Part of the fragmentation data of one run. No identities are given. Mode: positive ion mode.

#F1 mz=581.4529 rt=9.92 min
strong (>30%): 325.204 579.438 581.452
medium (5-30%): 105.043 107.059 121.075 133.079 135.092 145.079 147.096 157.081 159.096 163.089 169.078 171.097 173.114 183.098 185.112 197.113 199.130 211.131 225.148 267.197 284.227 285.208 323.188 326.208 327.218

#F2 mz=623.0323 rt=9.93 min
strong (>30%): 477.984 540.005 623.032
medium (5-30%): 331.942 351.950 393.965 413.972 415.969 455.982 457.980 475.990 541.007 558.016
weak (<5%): 84.999 289.931

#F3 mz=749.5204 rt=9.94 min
strong (>30%): 749.520
medium (5-30%): 493.273 497.305
weak (<5%): 184.055 239.221 313.264 494.278 498.309 499.312

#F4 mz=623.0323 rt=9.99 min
strong (>30%): 477.985 540.003 623.032
medium (5-30%): 289.932 301.205 331.944 351.952 393.963 413.972 415.967 455.985 475.990 478.988 541.008 558.015 559.016 621.458
weak (<5%): 269.922 457.976 620.467

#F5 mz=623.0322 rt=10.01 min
strong (>30%): 477.985 540.005 623.033
medium (5-30%): 289.933 290.917 331.944 351.948 369.197 393.964 413.971 415.967 455.980 475.990 541.007 558.015 621.456
weak (<5%): 84.999 311.935 353.946 373.960 395.962 457.976 559.016

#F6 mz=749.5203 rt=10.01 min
strong (>30%): 612.495 749.522
medium (5-30%): 184.054 383.360 497.305 581.448 613.498 746.578 747.539
weak (<5%): 81.041 95.057 147.095 185.057 186.059 203.163 313.263 361.267 365.258 377.224 428.368 474.185 475.186 493.273 494.279 498.310 579.445 582.449 614.495

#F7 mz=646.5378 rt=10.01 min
strong (>30%): 264.256 280.252 502.495 503.499 520.505 521.509 643.486
medium (5-30%): 262.238 265.259 281.254 500.480 504.505 518.491 519.496 522.514 644.486
weak (<5%): 93.042 135.093 247.228 583.465

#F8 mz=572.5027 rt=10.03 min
strong (>30%): 145.078 257.213 274.240 280.251 554.493
medium (5-30%): 81.040 95.057 105.042 109.075 119.060 121.076 131.062 133.078 135.093 147.095 159.095 161.112 173.112 179.160 231.195 258.219 275.224 281.257 286.227 292.250 315.179 511.373 555.495

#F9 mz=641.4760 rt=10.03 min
strong (>30%): 502.495 520.506 639.460 641.475
medium (5-30%): 262.240 264.255 280.254 383.211 385.229 500.482 503.498 521.513 579.435 581.454 583.466 638.530
weak (<5%): 83.055 84.999 323.186 325.203 339.184 371.208 386.229 501.483 518.488 582.459 627.527 638.462

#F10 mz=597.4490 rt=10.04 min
strong (>30%): 595.433
medium (5-30%): 597.446
weak (<5%): 341.199

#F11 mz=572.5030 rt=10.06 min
strong (>30%): 93.042 109.075 145.080 147.095 159.094 173.113 201.147 257.213 274.239 280.249 554.494 569.421
medium (5-30%): 81.039 105.044 107.060 119.060 121.077 123.091 131.062 133.078 149.111 161.111 187.128 267.197 275.225 286.224 570.436 570.503

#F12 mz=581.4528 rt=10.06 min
strong (>30%): 325.204 581.453
medium (5-30%): 107.059 119.061 133.077 145.079 147.094 159.095 171.096 173.113 185.113 197.114 199.131 211.131 225.148 267.197 268.201 284.224 285.210 323.188 326.208 579.437
weak (<5%): 121.076 157.080 169.081 183.099 187.129 327.213

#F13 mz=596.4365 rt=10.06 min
strong (>30%): 596.436
weak (<5%): 339.183 341.199 593.420

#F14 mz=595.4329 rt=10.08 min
strong (>30%): 595.433
weak (<5%): 339.186 341.199 592.676 593.422

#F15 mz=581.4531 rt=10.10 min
strong (>30%): 325.203 581.452
medium (5-30%): 107.059 133.077 159.096 173.113 267.197 326.207 579.437
weak (<5%): 147.095

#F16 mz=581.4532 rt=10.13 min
strong (>30%): 325.203 579.438 581.452
medium (5-30%): 107.059 133.077 147.094 159.096 173.114 267.199 326.206
weak (<5%): 105.043 145.078 578.441

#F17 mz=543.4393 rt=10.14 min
strong (>30%): 165.071
medium (5-30%): 107.059 109.075 133.077 135.094 145.078 147.094 149.073 159.096 163.093 166.073 167.049 171.096 173.112 175.093 177.071 189.072 189.106 191.088 203.089 205.105 217.106 231.122 259.154 267.199 269.177 287.187 541.421

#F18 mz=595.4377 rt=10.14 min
strong (>30%): 595.438
medium (5-30%): 339.183 341.201 593.448
weak (<5%): 121.038 121.077 123.055 157.078 179.129 283.160 293.131 308.201 309.208 310.215 310.299 323.187 325.205 337.174 340.183 342.201 343.214 535.416 537.424 555.475 579.433 592.477 592.677 593.678

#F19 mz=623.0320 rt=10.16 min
strong (>30%): 477.985 540.003 623.032
medium (5-30%): 84.999 331.945 339.185 351.949 369.198 393.964 413.971 415.964 455.983 457.981 475.990 541.008 558.016 620.463 621.450
weak (<5%): 269.925 289.931 367.216

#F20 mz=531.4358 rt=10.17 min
strong (>30%): 529.421 531.435
medium (5-30%): 528.406

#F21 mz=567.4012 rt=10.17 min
strong (>30%): 187.018 565.423
medium (5-30%): 81.041 105.044 107.057 115.050 119.061 123.090 133.078 153.104 157.081 161.076 161.111 188.024 264.252 282.269 286.226 287.232 304.239 309.172 310.304 311.182 313.202 315.184 403.348 564.463 564.609 565.610

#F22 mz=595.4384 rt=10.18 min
strong (>30%): 595.437
medium (5-30%): 339.185 341.199 499.372 593.452
weak (<5%): 95.058 109.040 119.060 159.095 187.091 219.045 283.157 308.197 309.209 310.214 325.199 337.206 340.190 342.202 343.213 369.238 577.423 579.430 581.417 592.399 592.455 592.678 593.686

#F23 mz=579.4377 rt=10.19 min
strong (>30%): 579.437
medium (5-30%): 323.188 325.204
weak (<5%): 93.041 95.057 105.043 107.060 119.060 133.078 135.093 145.080 147.094 157.080 159.096 171.101 173.111 197.114 199.130 211.131 267.197 284.224 285.208 321.169 326.208 327.219 328.223 344.248 577.423

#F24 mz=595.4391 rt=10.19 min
strong (>30%): 595.437
medium (5-30%): 308.200 309.209 339.185 341.200 499.374 581.417 593.450
weak (<5%): 109.075 133.076 165.068 173.112 219.046 283.157 310.215 311.224 313.203 325.204 335.248 337.170 340.188 343.222 369.233 531.440 592.414 592.494 592.670 593.680

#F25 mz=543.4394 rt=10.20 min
strong (>30%): 165.070
medium (5-30%): 107.058 133.077 147.095 149.074 159.095 166.074 175.092 177.071 185.112 189.073 189.109 191.088 203.089 203.126 205.106 217.106 231.123 241.180 259.154 267.199 269.176 285.208 287.188 541.421
weak (<5%): 121.076 139.054 201.108

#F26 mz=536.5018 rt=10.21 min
strong (>30%): 262.240
medium (5-30%): 250.239 263.243 280.251
weak (<5%): 281.253

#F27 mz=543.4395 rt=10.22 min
strong (>30%): 165.071
medium (5-30%): 135.093 149.074 166.074 175.092 177.072 189.073 189.110 191.088 203.089 203.126 205.106 217.107 219.121 231.124 259.156 269.177 287.189
weak (<5%): 149.111 163.091 187.091 199.094 201.110 213.111 241.181 288.194 543.435

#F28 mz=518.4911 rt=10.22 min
strong (>30%): 262.240
medium (5-30%): 250.239 263.244 280.251

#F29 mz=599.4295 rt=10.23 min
strong (>30%): 581.416 596.451 597.449
medium (5-30%): 145.080 147.094 159.095 173.039 219.046 309.207 310.212 341.199 343.215 499.372 500.379 531.438 532.441 537.425 539.400 539.442 582.422
weak (<5%): 121.074 201.037 225.148 311.215 538.425

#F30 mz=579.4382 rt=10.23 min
strong (>30%): 325.203 327.219 577.422 579.438
medium (5-30%): 107.059 262.240 275.186 321.172 323.188 328.223
weak (<5%): 105.043 121.077 133.078 145.080 147.094 151.092 159.096 269.173 276.190 285.209 301.204 322.174 324.193 326.204 329.238 339.185 576.400 576.470

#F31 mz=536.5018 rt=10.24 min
strong (>30%): 262.239
medium (5-30%): 250.238 263.243 280.251

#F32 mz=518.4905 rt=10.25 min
strong (>30%): 262.239
medium (5-30%): 250.238 263.244 280.253 515.352
weak (<5%): 95.058 256.246 281.255 515.400

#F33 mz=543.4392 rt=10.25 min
strong (>30%): 165.070
medium (5-30%): 149.074 149.111 159.097 166.073 173.114 175.092 177.071 187.096 189.070 189.112 191.087 199.095 203.089 205.105 217.105 231.122 241.179 259.154 287.189 541.424 543.444
weak (<5%): 133.077 137.072 173.076 185.115 213.110 269.178

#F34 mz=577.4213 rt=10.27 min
strong (>30%): 577.422
medium (5-30%): 321.173 323.188
weak (<5%): 105.043 107.060 109.074 119.063 121.078 123.094 133.078 135.057 135.093 145.079 149.076 159.095 163.090 173.112 175.092 196.077 301.205 302.212 322.176 324.194 325.206 339.182 574.450 575.425 575.459

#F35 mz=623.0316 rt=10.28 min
strong (>30%): 540.003 623.031
medium (5-30%): 289.930 331.943 351.950 365.203 369.233 393.962 413.972 415.965 455.985 457.980 475.989 477.985 478.985 541.006 558.013 621.448
weak (<5%): 84.999 161.112 333.939 339.184 368.251 558.482

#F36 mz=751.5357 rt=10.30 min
strong (>30%): 751.536
medium (5-30%): 495.291 497.307 498.310
weak (<5%): 91.010 95.057 135.094 161.110 184.055 239.225 311.251 313.265 314.265 361.266 362.264 383.358 392.280 475.322 496.295 581.455 582.467 583.459 748.531 748.567 748.636 749.526 749.572

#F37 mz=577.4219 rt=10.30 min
strong (>30%): 196.077 577.421
medium (5-30%): 133.078 145.079 185.112 301.206 321.172 323.188 325.205 327.220 575.418 575.466
weak (<5%): 95.059 107.061 131.065 147.094 157.081 161.110 187.129 197.082 201.144 209.062 257.211 302.213 322.178 324.193 339.189 574.443

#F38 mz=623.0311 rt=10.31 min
strong (>30%): 477.986 540.003 623.031
medium (5-30%): 269.925 289.932 331.944 339.183 351.951 365.202 393.965 413.972 415.965 455.983 475.989 541.008 558.014 621.449
weak (<5%): 84.998 287.934 309.941 333.938 340.189 341.196 353.203 457.979 563.438

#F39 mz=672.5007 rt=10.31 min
strong (>30%): 352.251 416.254 672.503
medium (5-30%): 109.076 119.061 147.095 149.111 173.111 175.127 189.142 201.147 353.260 355.216 359.213 377.300 381.343 383.357 415.239 417.255 608.502 611.453 629.368 630.377 669.506 669.580 670.358 670.515 670.542

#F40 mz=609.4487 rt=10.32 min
strong (>30%): 609.449
medium (5-30%): 353.201 354.203
weak (<5%): 119.060 133.078 341.200 351.184 352.384 355.211 607.438

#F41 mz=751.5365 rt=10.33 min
strong (>30%): 361.264 581.451 751.534
medium (5-30%): 133.079 147.094 203.162 294.301 362.267 384.360 392.284 495.289 497.303 498.312 579.433 580.443 582.457 583.452 749.535
weak (<5%): 121.075 135.094 161.113 175.128 177.147 307.292 383.371 496.299 748.632 749.602

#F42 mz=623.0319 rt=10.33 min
strong (>30%): 540.003 558.015 623.031
medium (5-30%): 84.998 289.931 297.196 323.188 331.944 351.950 365.199 367.217 393.963 413.969 415.965 455.982 475.991 477.987 541.004 561.426 621.448
weak (<5%): 269.923 287.937 290.915 291.924 329.948 339.181 369.229

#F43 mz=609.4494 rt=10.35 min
strong (>30%): 609.449
medium (5-30%): 353.200 354.204
weak (<5%): 355.209 607.435

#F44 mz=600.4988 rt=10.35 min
strong (>30%): 171.096 211.132 225.148 227.163 267.197 285.212 597.447 598.452 600.498
medium (5-30%): 105.043 119.059 121.077 133.077 145.079 147.094 157.079 159.096 161.112 173.113 183.097 185.113 197.114 198.120 199.130 268.202 284.224 326.238 558.482

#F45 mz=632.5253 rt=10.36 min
strong (>30%): 159.096 327.221 629.471 630.473 632.526
medium (5-30%): 107.058 119.059 133.078 135.094 157.078 161.110 169.080 171.096 183.098 197.116 199.129 211.130 213.148 225.150 239.161 243.164 253.180 254.181 271.194 299.188 313.206 328.223 630.363

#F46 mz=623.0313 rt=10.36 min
strong (>30%): 540.003 623.031
medium (5-30%): 289.931 290.915 331.944 339.182 341.199 351.952 353.950 373.960 393.964 413.970 415.968 455.984 475.992 477.985 541.007 558.015 620.515 621.452
weak (<5%): 147.097 269.925 323.188 353.199 363.284 457.976 563.437

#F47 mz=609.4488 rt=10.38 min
strong (>30%): 609.448
medium (5-30%): 353.200 354.203 607.435
weak (<5%): 159.096 171.096 225.147 253.180 341.206 351.185 355.213 549.428 550.433 606.442 607.521

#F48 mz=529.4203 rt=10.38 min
strong (>30%): 529.421
medium (5-30%): 527.397
weak (<5%): 107.061 139.053 151.055 158.943 209.062 212.148 273.168 276.255 416.322 501.428 526.259

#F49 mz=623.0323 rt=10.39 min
strong (>30%): 540.002 623.032
medium (5-30%): 84.998 307.195 323.189 331.946 351.952 367.216 393.964 413.972 415.963 455.983 475.991 477.988 478.988 541.008 558.018 563.441 564.448 621.448
weak (<5%): 269.920 329.951 341.200 391.972 457.978 559.023 620.526

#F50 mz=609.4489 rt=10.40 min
strong (>30%): 353.200 609.448
medium (5-30%): 354.203 607.433
weak (<5%): 107.058 119.060 131.061 133.078 145.078 147.094 157.080 159.095 169.080 171.097 185.114 197.116 199.132 225.148 226.154 253.181 341.201 351.185 355.210

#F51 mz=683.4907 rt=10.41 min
strong (>30%): 427.239 683.494
medium (5-30%): 367.217 383.250 399.243 421.286 428.245 517.390 623.463 680.533 680.586 681.510
weak (<5%): 84.999 165.028 339.181 339.221 340.216 355.174 368.222 385.227 400.251 401.222 425.305 429.242 531.408 624.471 625.473 627.500

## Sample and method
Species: Sarcophyton glaucum
Acquired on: maXis
Preparation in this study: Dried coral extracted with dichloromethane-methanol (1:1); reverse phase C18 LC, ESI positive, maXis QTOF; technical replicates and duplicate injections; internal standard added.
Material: soft coral crude extract
Extract: dichloromethane-methanol (1:1)
Latitude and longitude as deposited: 7.08 N, 134.26 E
Strain: S. glaucum clade D
Method: C18 reverse phase, ESI positive, maXis
Setting: Turtle Cove
Dataset: Sarcophyton coral samples from Palau
Tags: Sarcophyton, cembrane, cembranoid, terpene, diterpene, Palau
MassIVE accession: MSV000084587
